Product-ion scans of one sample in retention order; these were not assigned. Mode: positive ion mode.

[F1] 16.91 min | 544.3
69.2	56
70.6	64
70.7	47
80.8	56
84.9	56
120.5	64
124.0	50
148.8	49
164.0	47
211.8	476
211.8	999
213.9	52
229.5	50
248.9	53
384.8	49
489.4	49
500.6	52
544.5	262

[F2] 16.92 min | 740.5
53.3	44
54.7	55
56.5	49
59.6	47
61.6	51
62.9	52
64.4	47
123.1	56
211.9	59
211.9	350
212.0	620
212.0	999
303.0	52
303.5	230
312.6	51
320.8	51
423.2	51
502.4	53

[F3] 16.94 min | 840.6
59.8	25
65.2	25
72.2	26
98.0	27
152.2	25
184.1	41
196.4	25
287.3	25
303.5	105
363.5	24
528.8	225
546.8	999
626.8	161
644.8	210
695.5	27
712.7	60
781.5	37
840.6	30

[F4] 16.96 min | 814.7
184.1	999
185.1	33
211.7	122
211.7	395
814.6	28

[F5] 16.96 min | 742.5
65.5	33
71.2	34
104.0	30
163.7	32
164.5	34
211.9	175
212.0	140
212.0	183
212.0	634
212.0	115
315.2	33
392.7	35
510.8	46
528.8	731
546.8	999
608.7	33
652.5	39
684.9	31

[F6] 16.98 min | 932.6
65.6	57
95.7	58
130.3	53
181.9	53
200.1	53
211.9	334
212.0	727
212.0	999
380.2	58
540.8	250
592.1	65
638.7	58
752.5	60
792.1	59
818.7	54
868.1	62
894.1	56
916.6	62

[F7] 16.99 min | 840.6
63.1	22
100.9	22
162.0	22
184.1	32
280.5	26
303.5	95
486.6	23
528.8	194
546.8	999
547.1	25
626.8	162
635.8	21
644.8	246
694.6	23
711.6	54
781.5	40
790.7	27
799.3	28

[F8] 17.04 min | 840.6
81.2	22
160.9	24
186.6	24
211.9	25
211.9	206
212.0	132
212.0	138
212.0	440
212.0	188
212.0	24
528.8	165
546.8	999
551.9	28
558.8	23
608.7	35
626.8	131
644.8	190
781.5	36

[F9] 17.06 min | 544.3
57.1	49
62.0	62
65.5	48
68.5	51
71.3	50
73.3	53
74.3	49
96.1	50
190.3	50
211.9	271
211.9	227
212.0	437
212.0	999
212.0	215
239.5	57
298.4	55
303.5	202
323.3	52

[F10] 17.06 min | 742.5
60.1	27
80.6	27
81.9	27
117.2	33
129.6	28
226.7	29
259.5	37
279.0	31
295.2	28
302.7	29
323.0	34
338.3	38
506.8	31
510.8	55
528.8	639
546.8	999
626.8	37
712.9	115

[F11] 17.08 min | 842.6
60.9	51
64.1	57
65.6	51
67.5	50
71.7	54
72.2	49
84.4	55
121.9	51
211.9	70
211.9	401
212.0	433
212.0	999
212.0	245
303.5	139
458.6	52
477.1	58
583.7	54
591.6	51

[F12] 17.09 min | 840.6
60.0	34
64.7	34
66.4	32
77.0	38
80.5	33
80.6	37
81.6	34
303.5	110
325.3	37
417.0	33
500.7	35
528.8	196
546.8	999
626.8	77
644.8	299
668.2	36
712.8	88
781.5	47

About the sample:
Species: Saccharomyces cerevisiae
Mass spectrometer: Q Exactive
Study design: Targeted lipidomics validation of LipidCreator transition lists in a yeast lipid matrix. Target lipids were spiked into Saccharomyces cerevisiae extract alongside decoy lipids to assess true and false identifications. No experimental group comparison is designed.
Material: yeast lipid extract spiked with target lipid standards
Method: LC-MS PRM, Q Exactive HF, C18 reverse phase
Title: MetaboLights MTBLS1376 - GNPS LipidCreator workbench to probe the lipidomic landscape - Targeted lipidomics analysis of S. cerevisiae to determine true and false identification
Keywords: GNPS Metabolomics MetaboLights
